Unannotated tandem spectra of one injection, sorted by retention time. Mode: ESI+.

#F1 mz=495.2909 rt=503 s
MAIN PEAKS (above 15% of base peak): 131.044, 133.084, 186.887, 247.231, 254.020, 325.309, 385.289, 417.807, 422.742, 477.051, 490.050, 492.311, 493.255, 493.365. OTHER PEAKS (below 15%): 489.286.

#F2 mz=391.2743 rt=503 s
MAIN PEAKS (above 15% of base peak): 236.989, 363.006, 389.252. OTHER PEAKS (below 15%): 76.006, 254.938.

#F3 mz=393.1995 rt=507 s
MAIN PEAKS (above 15% of base peak): 149.024, 158.965, 189.126, 226.935, 284.808, 391.192, 391.231.

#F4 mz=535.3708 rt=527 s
MAIN PEAKS (above 15% of base peak): 89.062, 90.064, 113.131, 133.085, 141.161, 144.077, 151.102, 177.111, 210.111, 221.135, 232.134, 268.267, 281.314, 282.278, 283.174, 289.155, 300.969, 375.187, 384.248, 384.728, 385.228, 387.237, 392.756, 393.238, 395.227, 395.724, 504.307, 519.805, 525.283, 527.291, 532.354, 532.844, 533.380.

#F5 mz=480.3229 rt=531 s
MAIN PEAKS (above 15% of base peak): 89.064, 113.134, 129.087, 133.087, 147.053, 173.079, 210.120, 211.237, 221.154, 243.118, 245.153, 253.037, 283.167, 289.170, 298.166, 309.097, 325.106, 329.188, 329.698, 353.134, 364.101, 365.169, 389.856, 422.274, 439.228, 454.855, 463.383, 464.246, 469.361, 477.349, 478.410.

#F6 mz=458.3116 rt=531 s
MAIN PEAKS (above 15% of base peak): 125.036, 177.109, 187.048, 206.908, 213.042, 228.144, 286.942, 307.177, 307.669, 310.205, 347.171, 437.223, 438.231, 456.322.

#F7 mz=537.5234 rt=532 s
MAIN PEAKS (above 15% of base peak): 281.292, 282.277, 283.281, 299.305. OTHER PEAKS (below 15%): 117.091, 299.266, 300.310, 521.706, 525.520.

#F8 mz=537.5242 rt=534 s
MAIN PEAKS (above 15% of base peak): 282.278, 283.279, 299.303. OTHER PEAKS (below 15%): 281.296, 300.304.

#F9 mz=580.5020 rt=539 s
MAIN PEAKS (above 15% of base peak): 87.071, 133.088, 162.033, 177.110, 177.171, 221.140, 265.254, 276.149, 282.273, 283.174, 286.176, 300.298, 309.273, 371.215, 522.674, 525.292, 537.317, 562.521, 563.484, 564.478. OTHER PEAKS (below 15%): 81.068, 265.161, 316.307, 324.299, 331.175, 353.214, 362.266, 438.239, 487.553, 526.523, 534.353, 564.515, 569.198, 578.491.

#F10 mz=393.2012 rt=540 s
MAIN PEAKS (above 15% of base peak): 226.944, 227.949, 300.089, 312.161, 314.390, 323.245, 328.846, 330.129, 347.798, 391.211, 391.234. OTHER PEAKS (below 15%): 376.391.

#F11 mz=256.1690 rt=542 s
MAIN PEAKS (above 15% of base peak): 239.147. OTHER PEAKS (below 15%): 89.059, 133.092, 151.096, 177.116, 216.134, 218.105, 240.148, 241.149, 251.895.

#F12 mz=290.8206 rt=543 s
MAIN PEAKS (above 15% of base peak): 155.080, 289.125. OTHER PEAKS (below 15%): 183.071, 275.121, 287.840.

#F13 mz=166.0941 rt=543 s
MAIN PEAKS (above 15% of base peak): 80.945, 108.902, 109.076, 109.102, 124.090, 125.080.

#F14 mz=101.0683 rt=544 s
MAIN PEAKS (above 15% of base peak): 101.070. OTHER PEAKS (below 15%): 101.106.

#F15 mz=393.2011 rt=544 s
MAIN PEAKS (above 15% of base peak): 124.124, 158.963, 165.925, 226.941, 254.088, 261.129, 261.260, 322.965, 337.131, 391.205, 391.266. OTHER PEAKS (below 15%): 314.238.

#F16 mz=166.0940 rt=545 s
MAIN PEAKS (above 15% of base peak): 95.087, 124.089, 125.082, 150.122.

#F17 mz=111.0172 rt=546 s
MAIN PEAKS (above 15% of base peak): 88.998, 108.964.

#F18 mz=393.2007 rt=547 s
MAIN PEAKS (above 15% of base peak): 82.944, 179.086, 200.875, 210.229, 222.982, 226.955, 227.949, 303.832, 308.057, 377.327, 391.217.

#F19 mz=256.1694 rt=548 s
MAIN PEAKS (above 15% of base peak): 239.147. OTHER PEAKS (below 15%): 107.964, 133.084, 161.094, 181.163, 195.134, 212.228, 237.187, 239.233, 240.151, 251.907, 256.171.

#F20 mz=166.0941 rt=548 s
MAIN PEAKS (above 15% of base peak): 124.084, 124.107, 125.077, 137.962, 148.078, 166.096. OTHER PEAKS (below 15%): 136.039.

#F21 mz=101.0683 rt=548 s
MAIN PEAKS (above 15% of base peak): 101.070. OTHER PEAKS (below 15%): 100.079, 101.092, 101.143.

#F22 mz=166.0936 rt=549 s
MAIN PEAKS (above 15% of base peak): 124.085, 125.071, 125.084, 126.103.

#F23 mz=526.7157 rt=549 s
MAIN PEAKS (above 15% of base peak): 169.088, 190.902, 208.912, 213.107, 240.915, 342.770. OTHER PEAKS (below 15%): 90.976, 169.004, 173.154, 192.899, 210.913, 269.246, 287.997, 317.042, 362.771, 416.810, 523.475, 524.959, 525.121.

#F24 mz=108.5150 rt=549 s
MAIN PEAKS (above 15% of base peak): 108.517.

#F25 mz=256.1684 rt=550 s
MAIN PEAKS (above 15% of base peak): 90.975, 133.084, 233.899, 239.151. OTHER PEAKS (below 15%): 217.068, 240.152.

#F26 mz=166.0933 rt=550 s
MAIN PEAKS (above 15% of base peak): 124.084, 125.087, 166.096. OTHER PEAKS (below 15%): 123.054.

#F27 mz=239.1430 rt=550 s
MAIN PEAKS (above 15% of base peak): 89.059, 90.991, 105.068, 133.090, 217.009, 237.147, 239.145. OTHER PEAKS (below 15%): 195.125.

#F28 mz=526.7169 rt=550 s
MAIN PEAKS (above 15% of base peak): 132.987, 190.900, 190.979, 191.899, 193.062, 208.909, 217.103, 267.168, 278.850, 287.071, 393.206, 447.249, 461.654, 477.267, 505.951, 509.396, 524.616. OTHER PEAKS (below 15%): 383.672, 509.292.

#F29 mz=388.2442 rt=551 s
MAIN PEAKS (above 15% of base peak): 123.938, 162.902, 184.887, 209.092, 211.892, 217.988, 218.914, 239.151, 274.953, 300.780, 306.096, 326.380, 327.375, 329.130, 335.919, 353.840, 368.217, 371.230, 388.242. OTHER PEAKS (below 15%): 134.858, 328.045, 384.885.

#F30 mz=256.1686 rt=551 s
MAIN PEAKS (above 15% of base peak): 239.149, 240.150. OTHER PEAKS (below 15%): 195.129, 239.090, 241.978, 254.254.

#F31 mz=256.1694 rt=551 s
MAIN PEAKS (above 15% of base peak): 239.147. OTHER PEAKS (below 15%): 133.090, 134.084, 221.135, 229.902, 240.157, 240.190, 241.996, 246.115, 254.168, 254.244.

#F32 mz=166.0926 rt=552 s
MAIN PEAKS (above 15% of base peak): 83.060, 124.083, 125.087, 148.088.

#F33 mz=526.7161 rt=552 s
MAIN PEAKS (above 15% of base peak): 135.001, 188.910, 190.902, 204.910, 208.914, 271.236, 298.923, 344.741, 362.919. OTHER PEAKS (below 15%): 191.967, 218.076, 226.948, 233.945, 245.043, 309.274, 309.755, 313.274, 342.790, 392.010, 523.593, 524.168, 524.398.

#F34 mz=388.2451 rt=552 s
MAIN PEAKS (above 15% of base peak): 133.082, 161.018, 203.061, 216.917, 221.152, 239.148, 283.162, 341.801, 371.235, 386.173.

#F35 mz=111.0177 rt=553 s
MAIN PEAKS (above 15% of base peak): 97.007, 101.972, 109.015.

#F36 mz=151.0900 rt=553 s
MAIN PEAKS (above 15% of base peak): 93.070, 110.066, 151.089.

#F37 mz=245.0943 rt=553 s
MAIN PEAKS (above 15% of base peak): 200.099, 203.081, 245.095.

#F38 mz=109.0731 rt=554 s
MAIN PEAKS (above 15% of base peak): 109.078.

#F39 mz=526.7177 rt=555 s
MAIN PEAKS (above 15% of base peak): 154.044, 190.901, 271.224, 509.358. OTHER PEAKS (below 15%): 169.033, 175.034, 192.909, 306.781, 310.961, 333.719, 356.150, 356.289, 356.982, 378.369, 452.022, 510.454, 523.468, 523.610, 524.351.

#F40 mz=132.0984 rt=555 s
MAIN PEAKS (above 15% of base peak): 86.095, 132.100. OTHER PEAKS (below 15%): 103.954.

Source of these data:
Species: Homo sapiens
Instrument: maXis
Study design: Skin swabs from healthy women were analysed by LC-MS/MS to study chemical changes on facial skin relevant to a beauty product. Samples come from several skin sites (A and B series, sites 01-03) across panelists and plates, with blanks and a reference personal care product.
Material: facial skin swab
Method: C18 reverse phase, ESI positive, maXis
Clinical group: healthy
Extract: ethanol-water 1:1
Dataset: Shiseido skin samples
